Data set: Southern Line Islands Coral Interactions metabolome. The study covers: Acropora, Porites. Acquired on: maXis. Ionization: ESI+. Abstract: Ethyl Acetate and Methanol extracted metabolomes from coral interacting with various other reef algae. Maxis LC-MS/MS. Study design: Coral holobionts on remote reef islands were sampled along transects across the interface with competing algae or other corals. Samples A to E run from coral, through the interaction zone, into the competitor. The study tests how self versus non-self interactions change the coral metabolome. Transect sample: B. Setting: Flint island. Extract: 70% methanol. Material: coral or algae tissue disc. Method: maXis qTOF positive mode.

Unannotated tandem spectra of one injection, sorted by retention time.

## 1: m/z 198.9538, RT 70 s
mz[56.9924]=211
mz[113.9619]=279
mz[116.9335]=323
mz[117.9378]=310
mz[120.9513]=459
mz[127.0671]=279
mz[134.9423]=267
mz[137.9758]=236
mz[138.9500]=894
mz[140.9468]=279
mz[150.9555]=248
mz[152.9514]=248
mz[156.9626]=999
mz[157.9630]=236
mz[158.9690]=168
mz[159.1886]=56
mz[160.9160]=205
mz[166.9580]=267
mz[168.9234]=217
mz[174.9752]=714
mz[175.0837]=124
mz[176.9799]=236
mz[177.1015]=50
mz[179.0564]=192
mz[179.9818]=192
mz[198.9564]=186

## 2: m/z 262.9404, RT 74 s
mz[114.0534]=243
mz[131.0785]=261
mz[135.0481]=84
mz[146.9596]=345
mz[163.0794]=514
mz[166.9709]=495
mz[176.9136]=215
mz[181.9283]=392
mz[191.9363]=439
mz[192.7672]=318
mz[193.0769]=458
mz[202.9177]=392
mz[206.9322]=271
mz[207.9212]=401
mz[216.9368]=224
mz[217.0746]=261
mz[219.9196]=430
mz[224.9302]=280
mz[225.9373]=345
mz[226.9346]=355
mz[231.9028]=439
mz[234.9562]=299
mz[243.9552]=336
mz[244.9381]=999

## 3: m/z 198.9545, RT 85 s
mz[110.0108]=233
mz[116.9282]=270
mz[116.9740]=360
mz[120.9512]=436
mz[123.0079]=315
mz[132.9699]=128
mz[134.9427]=398
mz[135.0783]=240
mz[138.9542]=721
mz[139.9657]=233
mz[140.9585]=353
mz[141.0226]=293
mz[141.9649]=263
mz[143.0222]=323
mz[144.9064]=278
mz[156.9653]=999
mz[157.9581]=195
mz[158.9711]=571
mz[169.0686]=233
mz[174.9856]=623
mz[175.9725]=218
mz[176.9799]=503
mz[192.9775]=285
mz[194.9067]=293

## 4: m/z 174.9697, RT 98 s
mz[72.9458]=425
mz[88.9517]=316
mz[92.9029]=208
mz[94.9011]=250
mz[100.9550]=108
mz[104.9189]=283
mz[108.9985]=416
mz[116.9733]=350
mz[120.8999]=341
mz[120.9502]=291
mz[121.9372]=333
mz[122.9498]=633
mz[124.9736]=383
mz[133.9839]=333
mz[134.9417]=350
mz[136.9724]=275
mz[138.9522]=966
mz[139.9585]=375
mz[140.9587]=583
mz[142.9792]=100
mz[156.9628]=999
mz[157.9605]=233
mz[158.9684]=316
mz[166.9632]=316
mz[170.9629]=300
mz[174.9729]=408

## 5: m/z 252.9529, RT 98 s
mz[119.0837]=260
mz[124.9936]=327
mz[147.9627]=109
mz[151.0045]=235
mz[167.9160]=252
mz[168.9934]=185
mz[185.9368]=336
mz[191.9419]=403
mz[194.9065]=428
mz[198.9181]=520
mz[198.9284]=311
mz[198.9356]=890
mz[199.9094]=252
mz[199.9403]=395
mz[200.9294]=344
mz[204.0079]=353
mz[210.0331]=143
mz[216.9400]=999
mz[218.9408]=193
mz[231.9271]=420
mz[234.9501]=546
mz[235.9424]=302

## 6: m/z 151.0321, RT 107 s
mz[116.9324]=999
mz[134.9431]=806
mz[138.9971]=266
mz[144.2984]=202

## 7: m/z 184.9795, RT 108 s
mz[84.0393]=408
mz[98.8819]=217
mz[98.9610]=652
mz[99.0304]=235
mz[101.9493]=443
mz[106.9530]=452
mz[116.9539]=78
mz[116.9751]=443
mz[118.9664]=321
mz[120.9502]=365
mz[120.9786]=391
mz[126.9707]=999
mz[127.0514]=374
mz[127.8964]=165
mz[128.9588]=287
mz[132.9652]=374
mz[133.9743]=434
mz[134.1406]=156
mz[138.9642]=321
mz[142.9887]=478
mz[143.0648]=339
mz[143.9614]=356
mz[145.0980]=321
mz[149.9473]=287
mz[150.9580]=374
mz[156.9664]=417
mz[157.9830]=278
mz[174.9836]=356

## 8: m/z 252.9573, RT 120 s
mz[133.9122]=248
mz[137.0909]=242
mz[150.9651]=130
mz[167.9184]=161
mz[174.9307]=279
mz[174.9912]=236
mz[177.9021]=168
mz[182.0327]=267
mz[182.8984]=223
mz[183.8822]=31
mz[186.1835]=31
mz[198.9283]=956
mz[199.9343]=292
mz[216.9365]=739
mz[217.9460]=298
mz[231.0333]=74
mz[232.9614]=161
mz[234.8853]=168
mz[234.9457]=999
mz[235.9297]=180
mz[235.9511]=527
mz[236.9489]=267
mz[246.9389]=323

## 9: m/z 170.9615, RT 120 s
mz[90.9069]=366
mz[116.9288]=999
mz[117.9351]=359
mz[134.9424]=338
mz[136.9372]=176
mz[136.9837]=267
mz[138.9780]=253
mz[152.9586]=542

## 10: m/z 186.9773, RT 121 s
mz[97.9891]=408
mz[98.9575]=387
mz[98.9708]=290
mz[99.9712]=473
mz[102.9518]=462
mz[104.0702]=430
mz[105.0002]=451
mz[114.9540]=344
mz[116.9293]=881
mz[116.9515]=365
mz[116.9739]=408
mz[117.9275]=462
mz[117.9589]=419
mz[118.9249]=376
mz[120.9412]=290
mz[122.9478]=462
mz[126.9660]=999
mz[127.9704]=215
mz[128.9655]=526
mz[133.9744]=623
mz[135.9397]=322
mz[138.9607]=516
mz[141.9668]=344
mz[158.9618]=376
mz[173.1058]=494
mz[174.9833]=505

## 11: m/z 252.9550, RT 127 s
mz[130.8415]=168
mz[132.9651]=381
mz[134.9485]=206
mz[149.0152]=145
mz[149.1270]=267
mz[150.9188]=313
mz[150.9383]=267
mz[166.9579]=191
mz[168.0553]=275
mz[180.9148]=130
mz[191.9417]=191
mz[194.9091]=336
mz[198.9285]=999
mz[199.9373]=259
mz[200.8784]=328
mz[200.9433]=366
mz[205.9083]=198
mz[214.0791]=221
mz[216.8106]=267
mz[216.9416]=816
mz[217.9316]=511
mz[218.9317]=282
mz[223.0950]=259
mz[230.9277]=282
mz[232.9678]=282
mz[233.9440]=221
mz[234.9531]=374
mz[236.7776]=137

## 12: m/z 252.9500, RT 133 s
mz[109.0420]=336
mz[121.1055]=403
mz[122.8840]=346
mz[150.9652]=384
mz[164.9230]=509
mz[167.0813]=355
mz[170.9315]=365
mz[194.9507]=307
mz[198.9247]=817
mz[200.9461]=528
mz[204.9269]=307
mz[205.8997]=624
mz[206.9406]=336
mz[211.0639]=480
mz[212.9651]=442
mz[216.9383]=826
mz[216.9717]=519
mz[217.9197]=336
mz[218.9199]=355
mz[219.1644]=432
mz[225.9461]=394
mz[232.9120]=461
mz[234.9485]=999
mz[235.8871]=413
mz[236.8633]=327
mz[236.9398]=346
mz[238.9232]=519
mz[252.9482]=701

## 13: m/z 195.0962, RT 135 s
mz[113.9407]=391
mz[116.9316]=533
mz[120.0500]=233
mz[126.0729]=308
mz[134.9416]=341
mz[138.0529]=241
mz[138.9521]=450
mz[140.9609]=366
mz[145.9407]=291
mz[152.9502]=233
mz[156.9644]=999
mz[158.9139]=358
mz[169.0735]=408
mz[174.9757]=308

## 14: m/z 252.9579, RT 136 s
mz[116.9345]=317
mz[117.9612]=374
mz[142.0453]=195
mz[162.9574]=300
mz[164.9273]=422
mz[168.9182]=382
mz[175.9168]=227
mz[177.8917]=357
mz[180.9148]=357
mz[183.9113]=398
mz[198.9261]=609
mz[199.9205]=349
mz[216.9417]=999
mz[231.0185]=162
mz[234.9508]=552
mz[235.0504]=179
mz[235.8842]=73
mz[235.9086]=106
mz[236.9456]=349
mz[252.9588]=309

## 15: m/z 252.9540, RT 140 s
mz[94.9399]=143
mz[95.0504]=205
mz[109.1025]=164
mz[121.0970]=87
mz[130.9669]=159
mz[131.9528]=164
mz[133.9125]=220
mz[134.9408]=215
mz[140.9115]=195
mz[156.8942]=179
mz[161.9630]=271
mz[178.9074]=133
mz[185.1209]=200
mz[187.0404]=210
mz[188.9124]=159
mz[194.9066]=123
mz[198.9315]=666
mz[199.9404]=220
mz[200.9261]=205
mz[203.9141]=271
mz[206.9065]=205
mz[213.9192]=205
mz[216.9373]=394
mz[218.9379]=118
mz[234.9520]=999
mz[235.9499]=220
mz[236.9310]=159
mz[236.9544]=128

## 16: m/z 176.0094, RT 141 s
mz[88.9892]=179
mz[105.9447]=134
mz[110.0086]=144
mz[115.0567]=165
mz[116.9302]=155
mz[117.9461]=116
mz[120.9283]=165
mz[122.0229]=155
mz[122.9488]=366
mz[123.0828]=151
mz[124.9713]=141
mz[131.9504]=172
mz[134.9417]=148
mz[136.9816]=186
mz[138.9510]=454
mz[139.9537]=141
mz[140.9421]=172
mz[140.9625]=183
mz[147.9602]=215
mz[150.0740]=151
mz[151.0264]=200
mz[152.9477]=144
mz[154.9134]=106
mz[154.9877]=70
mz[156.9613]=999
mz[158.1306]=98
mz[158.9697]=102
mz[169.9338]=116

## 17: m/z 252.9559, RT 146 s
mz[58.9975]=257
mz[101.9471]=264
mz[113.9702]=382
mz[132.9030]=279
mz[138.9592]=323
mz[139.9959]=235
mz[140.9182]=264
mz[158.9699]=184
mz[162.9502]=338
mz[163.9240]=235
mz[164.9245]=147
mz[180.9253]=213
mz[184.9688]=323
mz[198.7680]=140
mz[198.9279]=573
mz[199.1330]=184
mz[199.9342]=287
mz[200.9242]=353
mz[213.9215]=360
mz[216.9365]=999
mz[217.9430]=132
mz[232.9219]=257
mz[234.9530]=455
mz[235.9466]=330
mz[236.9519]=242
mz[247.0827]=242
mz[252.9552]=397

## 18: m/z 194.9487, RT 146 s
mz[116.9321]=358
mz[138.9519]=739
mz[156.9593]=999
mz[158.8244]=239
mz[158.9686]=391

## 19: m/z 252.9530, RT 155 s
mz[62.0071]=54
mz[112.0789]=402
mz[130.9738]=348
mz[140.9186]=293
mz[154.9631]=315
mz[158.9310]=500
mz[167.0945]=510
mz[176.8105]=445
mz[183.9124]=293
mz[198.8837]=413
mz[198.9227]=999
mz[200.9296]=282
mz[203.9455]=380
mz[208.1108]=261
mz[216.9398]=673
mz[217.9421]=434
mz[218.1847]=228
mz[226.2068]=65
mz[231.9152]=358
mz[234.9481]=402
mz[236.9526]=391

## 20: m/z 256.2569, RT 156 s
mz[116.9302]=375
mz[117.0659]=448
mz[120.0522]=531
mz[134.9417]=375
mz[144.0617]=354
mz[147.0803]=375
mz[148.9667]=489
mz[164.9657]=416
mz[173.9347]=624
mz[177.9157]=437
mz[182.9364]=593
mz[184.9665]=375
mz[190.9587]=531
mz[191.9391]=520
mz[198.9265]=999
mz[199.9209]=395
mz[200.9294]=458
mz[200.9830]=354
mz[201.8671]=520
mz[209.9264]=458
mz[216.9251]=926
mz[216.9720]=520
mz[217.9405]=697
mz[218.9378]=354
mz[223.9015]=468
mz[234.9376]=552
mz[236.9461]=427
mz[253.9539]=395

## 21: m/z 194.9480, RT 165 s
mz[44.9786]=360
mz[95.0853]=420
mz[107.0869]=270
mz[110.0045]=420
mz[116.9690]=390
mz[116.9948]=370
mz[120.9546]=539
mz[128.9881]=320
mz[129.8372]=240
mz[134.9394]=310
mz[134.9694]=360
mz[138.9501]=250
mz[138.9666]=470
mz[140.9681]=360
mz[149.0437]=400
mz[150.9702]=460
mz[154.9828]=310
mz[156.9625]=999
mz[162.9244]=320
mz[165.0271]=500
mz[170.9655]=400
mz[171.0436]=310
mz[171.9506]=150
mz[173.9819]=320
mz[174.9722]=669

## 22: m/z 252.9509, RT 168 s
mz[116.9345]=242
mz[119.0858]=287
mz[134.9347]=118
mz[136.9350]=264
mz[139.9867]=272
mz[140.9161]=382
mz[164.9222]=360
mz[174.9836]=301
mz[176.9109]=338
mz[183.0117]=169
mz[185.9205]=353
mz[188.9670]=242
mz[191.9467]=419
mz[192.9385]=279
mz[198.9312]=757
mz[199.0491]=81
mz[199.9290]=287
mz[200.9236]=242
mz[208.9242]=257
mz[210.8964]=338
mz[216.9404]=705
mz[217.9405]=242
mz[221.9875]=162
mz[234.9447]=999
mz[235.9393]=389
mz[236.9462]=419
mz[245.2781]=345

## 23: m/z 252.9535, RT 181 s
mz[110.0066]=330
mz[140.9161]=339
mz[158.9803]=268
mz[160.0058]=294
mz[163.1430]=285
mz[168.0941]=259
mz[170.0092]=428
mz[170.9291]=392
mz[170.9681]=250
mz[181.0595]=401
mz[183.9177]=375
mz[194.9621]=410
mz[198.9314]=490
mz[199.9414]=473
mz[203.2580]=232
mz[204.7932]=232
mz[205.0126]=303
mz[212.9624]=410
mz[216.0963]=428
mz[216.9412]=633
mz[217.9347]=161
mz[218.9410]=464
mz[225.7608]=321
mz[225.9492]=473
mz[230.9128]=464
mz[233.9137]=187
mz[234.9454]=999
mz[236.9554]=464

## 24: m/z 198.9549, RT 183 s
mz[101.9512]=388
mz[105.0737]=359
mz[106.9920]=718
mz[107.0373]=388
mz[109.0690]=291
mz[110.0064]=359
mz[116.9312]=349
mz[120.9502]=669
mz[123.0385]=320
mz[131.1239]=359
mz[132.9008]=437
mz[134.9461]=427
mz[135.9329]=388
mz[138.9574]=999
mz[140.8403]=359
mz[140.9603]=378
mz[153.0436]=310
mz[156.9652]=359
mz[162.9293]=446
mz[169.9544]=291
mz[170.1387]=388
mz[170.9158]=330
mz[171.0668]=369
mz[174.9739]=669
mz[176.9807]=543
mz[177.9712]=475
mz[186.1375]=242
mz[192.9853]=349

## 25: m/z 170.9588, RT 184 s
mz[84.9669]=361
mz[88.9403]=361
mz[90.9145]=218
mz[96.9399]=386
mz[98.9530]=420
mz[98.9748]=327
mz[111.0485]=50
mz[116.9316]=999
mz[118.9185]=252
mz[120.9394]=344
mz[131.9319]=269
mz[131.9525]=319
mz[134.9437]=638
mz[134.9831]=101
mz[136.9163]=227
mz[136.9465]=243
mz[143.9708]=168
mz[150.0129]=277
mz[152.9527]=353

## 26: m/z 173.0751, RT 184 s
mz[89.0529]=137
mz[92.9009]=152
mz[116.9315]=174
mz[120.9522]=210
mz[131.0464]=210
mz[133.9791]=168
mz[134.9438]=231
mz[138.9550]=999
mz[139.9465]=158
mz[152.0210]=53
mz[152.9525]=168
mz[156.9634]=405
mz[157.9614]=216
mz[169.9311]=263

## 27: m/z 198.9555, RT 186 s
mz[89.9853]=251
mz[98.9592]=227
mz[106.9922]=264
mz[120.9560]=221
mz[122.9548]=276
mz[128.0226]=239
mz[129.0696]=313
mz[130.9556]=165
mz[134.9413]=521
mz[135.9448]=202
mz[138.9528]=791
mz[140.9611]=411
mz[141.9696]=251
mz[143.1078]=276
mz[144.9399]=239
mz[148.9716]=233
mz[152.9553]=300
mz[156.9704]=662
mz[157.9581]=251
mz[158.9575]=208
mz[158.9735]=257
mz[160.9691]=165
mz[170.9604]=221
mz[174.9760]=999
mz[175.9679]=257
mz[176.9776]=245
mz[192.9747]=172
mz[197.0605]=190

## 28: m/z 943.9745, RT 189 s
mz[343.9390]=200
mz[498.7921]=130
mz[732.6140]=178
mz[741.6655]=281
mz[758.6957]=146
mz[763.6928]=270
mz[799.7399]=194
mz[805.5988]=86
mz[811.5244]=211
mz[938.1875]=27
mz[943.9744]=999

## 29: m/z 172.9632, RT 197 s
mz[106.9612]=250
mz[116.9287]=250
mz[120.9479]=231
mz[129.0513]=244
mz[134.9439]=299
mz[135.9446]=360
mz[135.9910]=213
mz[138.9518]=999
mz[141.1098]=171
mz[148.9471]=91
mz[152.9550]=262
mz[154.9480]=268
mz[156.9602]=396
mz[171.1137]=268

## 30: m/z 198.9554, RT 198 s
mz[89.9813]=59
mz[116.9818]=268
mz[120.9588]=431
mz[122.9612]=209
mz[135.1057]=163
mz[138.9542]=633
mz[139.8806]=98
mz[139.9512]=287
mz[140.9585]=235
mz[140.9774]=72
mz[141.9669]=215
mz[144.9612]=294
mz[148.9641]=196
mz[153.0141]=222
mz[156.9626]=999
mz[158.9658]=548
mz[168.8586]=157
mz[169.0863]=392
mz[174.9750]=438
mz[175.9636]=353
mz[176.9826]=320
mz[178.9151]=209
mz[192.9854]=222
mz[194.9868]=268
mz[195.9135]=333

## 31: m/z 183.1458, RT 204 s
mz[98.9590]=610
mz[100.9309]=115
mz[101.9501]=398
mz[104.9646]=521
mz[114.9584]=345
mz[116.9301]=442
mz[116.9721]=327
mz[118.8904]=442
mz[120.9526]=398
mz[126.9638]=300
mz[128.9541]=407
mz[133.9768]=345
mz[134.9462]=469
mz[135.9492]=362
mz[138.9641]=999
mz[139.1389]=44
mz[146.9474]=371
mz[158.9625]=265

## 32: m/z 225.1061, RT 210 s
mz[91.0531]=261
mz[96.9379]=67
mz[101.9512]=276
mz[116.9386]=82
mz[116.9705]=224
mz[120.9524]=239
mz[126.9660]=239
mz[128.9608]=574
mz[137.9686]=216
mz[138.9661]=999
mz[148.9421]=276
mz[148.9615]=268
mz[156.9775]=358
mz[157.0036]=52
mz[173.9055]=380
mz[174.9491]=373
mz[174.9781]=216
mz[184.9688]=209
mz[210.8932]=261

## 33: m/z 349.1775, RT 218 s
mz[123.0164]=401
mz[163.0971]=324
mz[178.0563]=246
mz[178.1147]=267
mz[201.0336]=281
mz[217.0392]=246
mz[233.8343]=197
mz[238.8801]=218
mz[247.8720]=281
mz[259.8843]=267
mz[301.1322]=197
mz[302.8997]=225
mz[309.9305]=267
mz[312.8527]=190
mz[325.1557]=218
mz[329.1698]=246
mz[344.7514]=310
mz[347.2505]=148
mz[349.1772]=999

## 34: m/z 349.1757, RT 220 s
mz[109.0628]=634
mz[114.0362]=749
mz[133.8213]=96
mz[195.9218]=942
mz[202.9996]=711
mz[205.1235]=653
mz[235.0166]=615
mz[239.9302]=615
mz[241.9724]=250
mz[247.0766]=691
mz[249.9350]=269
mz[254.2803]=231
mz[263.1835]=615
mz[282.1610]=576
mz[284.0967]=653
mz[294.9335]=922
mz[300.8697]=653
mz[318.1094]=999
mz[332.9142]=768

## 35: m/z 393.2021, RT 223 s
mz[149.0235]=692
mz[150.0277]=692
mz[161.0953]=769
mz[164.9197]=557
mz[182.9014]=576
mz[197.1274]=807
mz[198.9985]=711
mz[211.0409]=653
mz[221.8986]=653
mz[222.8811]=557
mz[223.9759]=711
mz[235.0627]=538
mz[265.0664]=327
mz[265.2122]=307
mz[265.8966]=288
mz[279.1603]=999
mz[288.0459]=307
mz[291.1349]=403
mz[294.8757]=500
mz[296.0389]=288
mz[304.0581]=423
mz[317.1414]=576
mz[324.1590]=922
mz[332.1850]=442
mz[340.1623]=922
mz[343.8801]=576
mz[344.8995]=519
mz[347.3620]=692

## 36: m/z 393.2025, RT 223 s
mz[107.0538]=427
mz[130.0821]=314
mz[140.1431]=483
mz[142.9028]=404
mz[149.0213]=999
mz[171.0329]=573
mz[173.0955]=449
mz[180.8852]=449
mz[216.0696]=438
mz[249.8563]=517
mz[252.8509]=573
mz[265.8605]=404
mz[272.8377]=382
mz[274.1906]=618
mz[291.1243]=371
mz[297.1251]=382
mz[298.9015]=326
mz[303.1837]=415
mz[314.8871]=371
mz[316.0249]=382
mz[337.8751]=326
mz[340.3565]=505
mz[340.8083]=460
mz[346.8683]=415
mz[360.3757]=561
mz[361.2717]=573
mz[373.9062]=382
mz[391.2172]=326

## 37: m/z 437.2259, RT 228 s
mz[115.0843]=655
mz[132.0006]=500
mz[141.1594]=874
mz[151.1511]=531
mz[192.8831]=500
mz[213.1190]=468
mz[228.8845]=468
mz[237.8752]=562
mz[289.9912]=640
mz[294.1581]=655
mz[298.1903]=484
mz[299.9590]=500
mz[300.8939]=531
mz[304.8809]=500
mz[314.8448]=687
mz[325.1845]=593
mz[325.3997]=546
mz[336.9210]=640
mz[349.1185]=515
mz[350.8686]=609
mz[360.8558]=500
mz[362.8246]=655
mz[363.8300]=562
mz[378.8721]=655
mz[384.0540]=999
mz[402.2341]=718
mz[420.4183]=562
mz[424.8826]=531

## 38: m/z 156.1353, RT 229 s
mz[88.9515]=385
mz[89.9492]=614
mz[99.9554]=458
mz[116.0643]=437
mz[116.9301]=448
mz[118.0822]=52
mz[120.9522]=406
mz[120.9938]=427
mz[133.9791]=552
mz[134.9739]=572
mz[142.0689]=354
mz[142.9814]=312
mz[143.0735]=999
mz[143.1504]=83

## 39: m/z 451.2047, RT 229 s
mz[198.9113]=446
mz[205.9853]=507
mz[225.9520]=369
mz[248.0067]=676
mz[266.1268]=646
mz[268.1926]=507
mz[270.2501]=799
mz[273.1108]=461
mz[279.0703]=353
mz[286.0896]=784
mz[288.8941]=507
mz[293.1247]=384
mz[295.1899]=646
mz[295.8708]=353
mz[297.9355]=922
mz[321.1412]=353
mz[330.8619]=369
mz[334.8454]=430
mz[340.6835]=999
mz[345.8498]=861
mz[347.1651]=891
mz[366.0657]=692
mz[380.8427]=507
mz[393.2099]=584
mz[394.0095]=461
mz[409.7657]=692
mz[410.3501]=292
mz[432.8831]=369

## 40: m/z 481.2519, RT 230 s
mz[122.0579]=860
mz[190.1148]=120
mz[205.1294]=739
mz[217.0800]=460
mz[219.0581]=899
mz[233.1771]=760
mz[247.0639]=480
mz[296.1514]=659
mz[296.8574]=959
mz[316.3332]=779
mz[318.8515]=999
mz[325.1984]=680
mz[333.7715]=919
mz[350.8869]=520
mz[354.7939]=540
mz[356.8663]=599
mz[374.8340]=699
mz[406.1833]=440
mz[425.7893]=779
mz[443.2136]=300
mz[460.1886]=739
mz[466.4736]=999

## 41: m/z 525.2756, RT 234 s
mz[231.7781]=759
mz[251.1225]=819
mz[267.8959]=719
mz[270.0045]=879
mz[283.0575]=839
mz[320.1110]=719
mz[321.1286]=739
mz[325.0621]=280
mz[325.2667]=639
mz[344.8989]=559
mz[358.4435]=819
mz[360.8404]=819
mz[366.3549]=879
mz[376.8483]=579
mz[387.9093]=500
mz[409.0888]=699
mz[413.2781]=639
mz[430.2820]=340
mz[430.7982]=999
mz[431.1536]=380
mz[443.8173]=320
mz[448.8127]=579
mz[463.1395]=659
mz[480.3137]=899
mz[517.8987]=320
mz[523.2665]=639
mz[523.3120]=520

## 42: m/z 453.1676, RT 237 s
mz[176.9845]=120
mz[211.0981]=115
mz[263.1188]=187
mz[263.9843]=115
mz[277.1334]=538
mz[292.1400]=147
mz[292.8753]=112
mz[296.8776]=130
mz[297.1006]=122
mz[305.9620]=110
mz[306.1152]=301
mz[312.9012]=117
mz[321.1229]=999
mz[322.1302]=204
mz[333.1169]=112
mz[338.1501]=162
mz[360.4128]=117
mz[362.1568]=127
mz[363.3282]=112
mz[379.1682]=174
mz[386.2132]=132
mz[389.1524]=174
mz[391.8820]=130
mz[401.3675]=112
mz[407.4233]=159
mz[408.1593]=164
mz[414.8652]=112
mz[451.2553]=147

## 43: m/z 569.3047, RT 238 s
mz[137.0607]=879
mz[291.2296]=759
mz[350.0562]=620
mz[384.1903]=799
mz[391.2683]=520
mz[397.0336]=999
mz[411.9158]=500
mz[423.8614]=859
mz[430.8934]=759
mz[439.3339]=360
mz[442.0497]=679
mz[442.4851]=539
mz[448.1216]=659
mz[463.9624]=819
mz[486.7651]=500
mz[487.7669]=859
mz[490.7209]=719
mz[491.8636]=859
mz[495.3924]=500
mz[503.2423]=799
mz[503.8184]=819
mz[506.9416]=479
mz[539.5129]=360
mz[542.6241]=460
mz[557.2049]=400
mz[562.0735]=639
mz[566.5416]=679
mz[567.2572]=520

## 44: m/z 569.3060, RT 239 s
mz[135.0040]=115
mz[194.1234]=115
mz[207.0522]=115
mz[266.1528]=78
mz[318.8305]=28
mz[332.1556]=113
mz[338.9626]=73
mz[383.3054]=100
mz[384.7993]=15
mz[387.9292]=80
mz[405.8749]=75
mz[408.8516]=75
mz[411.7706]=75
mz[455.4151]=20
mz[472.8146]=73
mz[473.7759]=73
mz[495.0515]=45
mz[507.7936]=115
mz[508.8527]=100
mz[529.9399]=45
mz[530.3065]=98
mz[569.3115]=999

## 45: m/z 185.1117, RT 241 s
mz[88.9553]=635
mz[98.9645]=652
mz[99.9674]=398
mz[100.9576]=457
mz[101.0369]=390
mz[101.9553]=313
mz[104.9615]=288
mz[106.9653]=432
mz[113.0606]=279
mz[114.9563]=288
mz[115.9700]=423
mz[116.9323]=406
mz[116.9714]=999
mz[117.9482]=364
mz[118.9680]=626
mz[120.9501]=372
mz[124.9734]=745
mz[128.0809]=330
mz[131.0396]=313
mz[132.9674]=347
mz[136.9466]=330
mz[138.9641]=626
mz[142.9838]=356
mz[152.9525]=339
mz[157.0585]=347
mz[158.9600]=288
mz[161.9552]=305
mz[163.9599]=339

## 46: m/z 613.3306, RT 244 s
mz[140.0664]=251
mz[272.3018]=41
mz[311.1014]=217
mz[325.1911]=129
mz[408.1068]=238
mz[418.2616]=82
mz[425.7686]=245
mz[434.0926]=184
mz[450.8133]=190
mz[451.0288]=272
mz[472.8053]=265
mz[493.8116]=251
mz[495.7951]=197
mz[515.2745]=320
mz[519.0676]=184
mz[528.2909]=272
mz[531.9938]=340
mz[545.0696]=279
mz[550.7863]=129
mz[574.7235]=224
mz[589.2240]=204
mz[610.2313]=231
mz[611.3184]=224
mz[613.3383]=999

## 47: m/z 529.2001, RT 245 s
mz[136.0731]=310
mz[190.0543]=345
mz[266.1362]=318
mz[275.1139]=336
mz[278.1396]=310
mz[281.0083]=362
mz[321.1230]=999
mz[322.1273]=469
mz[323.1484]=416
mz[324.1295]=300
mz[334.8595]=283
mz[338.1490]=362
mz[339.1489]=310
mz[358.8655]=362
mz[358.8994]=292
mz[368.6898]=292
mz[376.8828]=433
mz[383.1802]=292
mz[396.9657]=362
mz[415.8593]=424
mz[421.1485]=318
mz[429.2007]=371
mz[440.1952]=292
mz[482.7899]=310
mz[484.1732]=389
mz[495.1438]=310
mz[496.1540]=327
mz[501.1944]=407

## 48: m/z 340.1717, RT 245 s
mz[126.0145]=917
mz[127.1117]=442
mz[169.8893]=442
mz[175.9745]=573
mz[186.1128]=442
mz[199.8525]=540
mz[206.9030]=573
mz[213.8574]=720
mz[226.9070]=589
mz[237.0498]=508
mz[249.0575]=426
mz[251.0025]=622
mz[252.0126]=327
mz[252.9139]=491
mz[259.9641]=999
mz[266.8542]=606
mz[272.8342]=556
mz[272.8605]=311
mz[273.8708]=393
mz[276.8962]=851
mz[296.0587]=458
mz[298.1171]=589
mz[300.0895]=475
mz[319.9968]=655
mz[333.9132]=508
mz[336.9863]=229
mz[337.6660]=589

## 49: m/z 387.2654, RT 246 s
mz[121.0922]=266
mz[145.0209]=237
mz[149.0246]=167
mz[155.1931]=150
mz[178.1203]=370
mz[179.1252]=243
mz[189.0049]=214
mz[190.0488]=248
mz[205.1302]=999
mz[206.1336]=208
mz[216.9274]=202
mz[228.0989]=110
mz[240.0841]=225
mz[260.9373]=110
mz[267.0786]=196
mz[269.9258]=231
mz[276.2673]=92
mz[289.8959]=277
mz[290.9101]=254
mz[299.9241]=214
mz[307.8940]=219
mz[325.1947]=237
mz[327.2293]=243
mz[328.8913]=202
mz[346.9124]=133
mz[352.8730]=214
mz[370.2355]=121
mz[379.3211]=191

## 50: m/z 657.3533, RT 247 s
mz[123.0429]=890
mz[130.0639]=545
mz[133.0890]=854
mz[134.0897]=690
mz[200.0441]=490
mz[286.1603]=799
mz[327.0389]=581
mz[343.0386]=509
mz[373.7715]=636
mz[391.1542]=745
mz[414.2177]=545
mz[462.6729]=563
mz[497.2371]=672
mz[514.3990]=999
mz[516.6134]=600
mz[524.2689]=745
mz[528.7903]=672
mz[544.2760]=708
mz[547.3077]=781
mz[548.8035]=509
mz[550.4319]=944
mz[551.7683]=527
mz[554.7505]=509
mz[555.7823]=763
mz[609.7356]=563
mz[641.3639]=600
mz[642.3270]=636
mz[642.8517]=818

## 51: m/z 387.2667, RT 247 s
mz[51.0607]=141
mz[98.9570]=162
mz[118.9641]=145
mz[149.0223]=158
mz[150.0958]=178
mz[189.0516]=174
mz[205.1332]=999
mz[205.1846]=174
mz[206.1404]=220
mz[207.1368]=182
mz[209.9491]=129
mz[241.0012]=108
mz[255.0744]=133
mz[265.8995]=187
mz[271.1178]=149
mz[279.9020]=153
mz[283.9827]=149
mz[292.9815]=141
mz[307.3812]=195
mz[312.8349]=158
mz[328.8881]=124
mz[332.8560]=166
mz[337.8715]=162
mz[342.1950]=170
mz[348.8656]=170
mz[363.2151]=195
mz[370.8834]=149
mz[385.3070]=153
